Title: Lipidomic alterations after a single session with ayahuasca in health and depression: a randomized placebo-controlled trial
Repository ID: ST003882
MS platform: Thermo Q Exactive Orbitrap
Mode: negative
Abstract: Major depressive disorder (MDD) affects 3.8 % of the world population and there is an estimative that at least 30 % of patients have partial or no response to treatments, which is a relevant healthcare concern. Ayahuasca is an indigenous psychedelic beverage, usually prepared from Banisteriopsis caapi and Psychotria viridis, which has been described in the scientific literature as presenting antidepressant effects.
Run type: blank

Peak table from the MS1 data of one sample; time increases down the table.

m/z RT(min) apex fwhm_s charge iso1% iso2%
183.005 8.54 1.1e5 9 - - -
318.995 8.55 2.4e5 13 - - -
396.983 8.55 2.2e5 25 - - -
174.992 8.55 2.1e5 18 - - -
588.307 8.55 1.9e5 43 - - -
215.010 8.55 1.9e5 52 - - -
259.155 8.55 1.8e5 32 - - -
551.343 8.55 1.7e5 19 - - -
224.993 8.55 1.6e5 29 - - -
243.160 8.55 1.5e5 4 - - -
431.030 8.55 1.2e5 4 - - -
331.177 8.55 1.1e5 4 - - -
485.214 8.57 2.4e5 7 - - -
437.025 8.57 1.8e5 14 - - -
215.129 8.57 1.6e5 22 - - -
157.050 8.57 1.6e5 4 - - -
123.902 8.57 1.3e5 4 - - -
156.944 8.58 1.9e5 14 - - -
517.280 8.58 1.9e5 17 - - -
327.254 8.58 1.8e5 13 - - -
241.145 8.58 1.6e5 18 - - -
200.945 8.58 1.0e5 9 - - -
391.306 8.59 3.4e5 22 - - -
460.330 8.59 2.9e5 27 - - -
793.568 8.59 2.2e5 11 - - -
209.969 8.59 1.5e5 6 - - -
217.013 8.60 3.4e5 25 - - -
302.999 8.60 2.0e5 24 - - -
336.910 8.60 1.9e5 19 - - -
345.228 8.60 1.4e5 5 - - -
217.087 8.60 1.2e5 5 - - -
178.095 8.60 1.1e5 6 - - -
298.247 8.60 1.1e5 16 - - -
327.180 8.61 2.2e5 44 - - -
282.252 8.61 1.8e5 31 - - -
510.354 8.61 1.8e5 6 - - -
403.197 8.61 1.3e5 6 - - -
203.029 8.63 2.0e5 25 - - -
731.477 8.63 1.9e5 14 - - -
159.975 8.63 1.5e5 7 - - -
301.011 8.63 1.5e5 11 - - -
141.011 8.64 3.4e5 22 - - -
271.119 8.64 2.5e5 22 - - -
228.045 8.64 2.4e5 15 - - -
126.905 8.64 1.8e5 72 - - -
255.124 8.64 1.7e5 12 - - -
283.191 8.64 1.2e5 9 - - -
423.384 8.65 3.3e5 33 - - -
522.238 8.65 2.4e5 76 - - -
776.614 8.65 2.2e5 4 - - -
224.023 8.65 1.9e5 22 - - -
300.081 8.65 1.8e5 18 - - -
548.297 8.65 1.6e5 6 - - -
665.317 8.65 1.5e5 6 - - -
465.410 8.65 1.4e5 6 - - -
660.553 8.66 2.0e5 10 - - -
173.045 8.66 1.4e5 4 - - -
186.114 8.66 1.3e5 6 - - -
275.150 8.66 1.1e5 9 - - -
127.040 8.67 1.4e5 33 - - -
173.118 8.67 1.3e5 4 - - -
515.281 8.69 2.9e5 61 - - -
605.251 8.69 1.6e5 21 - - -
331.176 8.69 1.4e5 6 - - -
257.103 8.69 1.3e5 14 - - -
325.311 8.70 3.5e5 31 - - -
315.145 8.70 2.0e5 46 - - -
466.354 8.70 1.9e5 10 - - -
387.203 8.70 1.8e5 31 - - -
276.943 8.70 1.7e5 15 - - -
466.584 8.70 1.5e5 6 - - -
629.339 8.70 1.4e5 8 - - -
194.988 8.70 1.2e5 9 - - -
242.176 8.71 3.2e5 21 - - -
561.325 8.71 1.9e5 17 - - -
685.599 8.71 1.3e5 14 - - -
434.860 8.72 1.9e5 23 - - -
377.003 8.72 1.7e5 25 - - -
285.026 8.72 1.7e5 22 - - -
331.139 8.72 1.4e5 11 - - -
255.949 8.72 1.4e5 7 - - -
270.252 8.72 1.4e5 6 - - -
202.997 8.72 1.3e5 18 - - -
595.276 8.73 4.1e5 9 - - -
641.261 8.73 3.8e5 25 - - -
417.341 8.73 3.5e5 25 - - -
387.026 8.73 3.3e5 20 - - -
463.328 8.73 2.3e5 48 - - -
586.334 8.73 2.3e5 19 - - -
257.139 8.73 1.9e5 23 - - -
371.208 8.73 1.8e5 8 - - -
112.982 8.73 1.7e5 20 - - -
495.318 8.73 1.7e5 26 - - -
173.082 8.73 1.6e5 59 - - -
393.171 8.73 1.6e5 14 - - -
433.317 8.73 1.5e5 5 - - -
449.099 8.73 1.5e5 7 - - -
537.487 8.73 1.4e5 8 - - -
303.145 8.73 1.2e5 10 - - -
116.328 8.75 2.7e5 61 - - -
694.248 8.75 2.4e5 42 - - -
681.302 8.75 2.4e5 14 - - -
466.265 8.75 2.3e5 27 - - -
532.287 8.75 2.2e5 11 - - -
217.108 8.75 1.9e5 20 - - -
360.017 8.75 1.9e5 7 - - -
354.013 8.75 1.5e5 6 - - -
364.985 8.75 1.5e5 10 - - -
411.348 8.75 1.4e5 9 - - -
116.080 8.75 1.3e5 11 - - -
487.290 8.76 3.7e5 25 - - -
621.208 8.76 2.7e5 43 - - -
463.293 8.76 2.1e5 49 - - -
392.905 8.76 2.0e5 9 - - -
300.263 8.76 2.0e5 10 - - -
548.297 8.76 1.9e5 7 - - -
345.155 8.76 1.8e5 14 - - -
141.024 8.76 1.4e5 8 - - -
357.156 8.76 1.2e5 7 - - -
264.946 8.76 1.1e5 7 - - -
466.337 8.77 3.6e5 10 - - -
202.030 8.77 2.9e5 13 - - -
691.560 8.77 2.8e5 43 - - -
369.301 8.77 2.3e5 25 - - -
793.567 8.77 2.2e5 10 - - -
663.528 8.77 1.8e5 6 - - -
691.339 8.77 1.8e5 9 - - -
387.329 8.77 1.7e5 19 - - -
473.282 8.77 1.5e5 9 - - -
113.061 8.77 1.5e5 36 - - -
126.987 8.77 1.5e5 20 - - -
127.040 8.77 1.4e5 13 - - -
178.095 8.77 1.0e5 6 - - -
173.118 8.77 1.0e5 7 - - -
776.615 8.78 3.0e5 4 - - -
565.268 8.78 2.3e5 4 - - -
801.263 8.78 1.7e5 12 - - -
914.558 8.78 1.7e5 6 - - -
698.328 8.78 1.7e5 13 - - -
243.160 8.78 1.3e5 7 - - -
245.997 8.78 1.2e5 4 - - -
484.265 8.79 3.5e5 29 - - -
359.171 8.79 1.9e5 17 - - -
839.574 8.79 1.8e5 15 - - -
116.204 8.79 1.8e5 59 - - -
227.165 8.79 1.8e5 46 - - -
441.017 8.79 1.4e5 6 - - -
358.945 8.79 1.4e5 8 - - -
628.343 8.79 1.2e5 8 - - -
301.077 8.79 1.2e5 9 - - -
157.051 8.79 1.0e5 13 - - -
141.011 8.81 3.2e5 13 - - -
241.108 8.81 2.7e5 29 - - -
657.371 8.81 2.4e5 23 - - -
517.266 8.81 2.2e5 5 - - -
394.981 8.81 2.2e5 11 - - -
647.511 8.81 1.9e5 8 - - -
300.081 8.81 1.7e5 7 - - -
695.245 8.81 1.5e5 8 - - -
438.278 8.81 1.3e5 8 - - -
301.129 8.81 1.2e5 5 - - -
637.305 8.82 2.4e5 15 - - -
203.029 8.82 1.9e5 4 - - -
209.004 8.82 1.6e5 7 - - -
418.326 8.82 1.4e5 6 - - -
343.176 8.82 1.1e5 5 - - -
465.244 8.83 2.5e5 6 - - -
174.992 8.83 1.6e5 7 - - -
509.334 8.83 1.5e5 7 - - -
226.145 8.83 1.0e5 6 - - -
408.286 8.84 2.1e5 12 - - -
306.027 8.84 1.0e5 4 - - -
285.207 8.85 2.1e5 9 - - -
234.158 8.85 1.9e5 12 - - -
217.088 8.85 1.8e5 49 - - -
330.893 8.85 1.8e5 17 - - -
301.166 8.85 1.4e5 4 - - -
476.985 8.85 1.1e5 6 - - -
497.316 8.87 3.5e5 4 - - -
101.061 8.87 2.5e5 42 - - -
437.025 8.87 2.0e5 11 - - -
433.316 8.87 1.8e5 20 - - -
194.989 8.87 1.6e5 29 - - -
347.171 8.87 1.3e5 6 - - -
466.048 8.87 1.1e5 4 - - -
616.272 8.88 2.3e5 48 - - -
421.300 8.88 2.1e5 7 - - -
389.181 8.88 1.7e5 7 - - -
123.902 8.88 1.7e5 8 - - -
217.013 8.89 3.8e5 40 - - -
379.252 8.89 2.5e5 13 - - -
567.224 8.89 1.7e5 6 - - -
301.011 8.90 2.1e5 6 - - -
336.910 8.90 2.0e5 6 - - -
156.944 8.90 1.9e5 15 - - -
291.007 8.90 1.5e5 11 - - -
558.302 8.92 1.5e5 6 - - -
200.945 8.92 1.2e5 15 - - -
693.247 8.93 3.7e5 42 - - -
137.027 8.93 3.4e5 12 - - -
